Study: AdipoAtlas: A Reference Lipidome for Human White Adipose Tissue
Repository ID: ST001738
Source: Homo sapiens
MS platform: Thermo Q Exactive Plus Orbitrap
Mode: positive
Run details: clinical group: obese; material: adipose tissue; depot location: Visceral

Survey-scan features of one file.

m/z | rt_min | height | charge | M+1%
785.055 | 6.42 | 6.0e5 | - | -
799.575 | 6.42 | 5.4e5 | - | -
917.605 | 6.42 | 4.6e5 | 1 | 32
790.535 | 6.42 | 2.5e5 | - | -
849.560 | 6.42 | 2.2e5 | - | -
159.970 | 6.43 | 1.7e6 | - | -
806.058 | 6.43 | 8.4e5 | - | -
800.582 | 6.43 | 4.7e5 | 2 | 65
780.590 | 6.43 | 4.4e5 | 1 | 49
286.970 | 6.43 | 2.9e5 | - | -
902.528 | 6.43 | 2.8e5 | - | -
798.628 | 6.43 | 2.7e5 | - | -
846.540 | 6.43 | 2.0e5 | - | -
165.001 | 6.43 | 2.0e5 | - | -
202.969 | 6.44 | 2.0e6 | - | -
807.068 | 6.44 | 1.5e6 | - | -
820.581 | 6.44 | 8.0e5 | 2 | 74
184.073 | 6.44 | 5.3e5 | - | -
818.509 | 6.44 | 2.7e5 | - | -
300.946 | 6.44 | 2.1e5 | - | -
791.541 | 6.44 | 2.0e5 | - | -
866.557 | 6.44 | 2.0e5 | - | -
758.606 | 6.44 | 6.7e5 | 1 | 57
779.576 | 6.44 | 4.4e5 | - | -
928.562 | 6.44 | 3.8e5 | 1 | 52
769.558 | 6.44 | 3.6e5 | - | -
786.007 | 6.44 | 2.9e5 | - | -
378.931 | 6.44 | 2.1e5 | - | -
862.533 | 6.44 | 2.0e5 | - | -
530.351 | 6.44 | 1.8e5 | - | -
780.531 | 6.45 | 2.0e6 | 1 | 41
756.590 | 6.45 | 2.0e6 | 1 | 47
846.559 | 6.45 | 1.6e6 | 1 | 56
787.071 | 6.45 | 1.6e6 | 2 | 60
848.576 | 6.45 | 6.6e5 | 1 | 62
785.559 | 6.45 | 6.3e5 | 2 | 122
800.078 | 6.45 | 6.0e5 | 1 | 51
390.764 | 6.45 | 4.9e5 | 2 | 52
972.589 | 6.45 | 4.3e5 | 1 | 53
230.248 | 6.45 | 3.7e5 | - | -
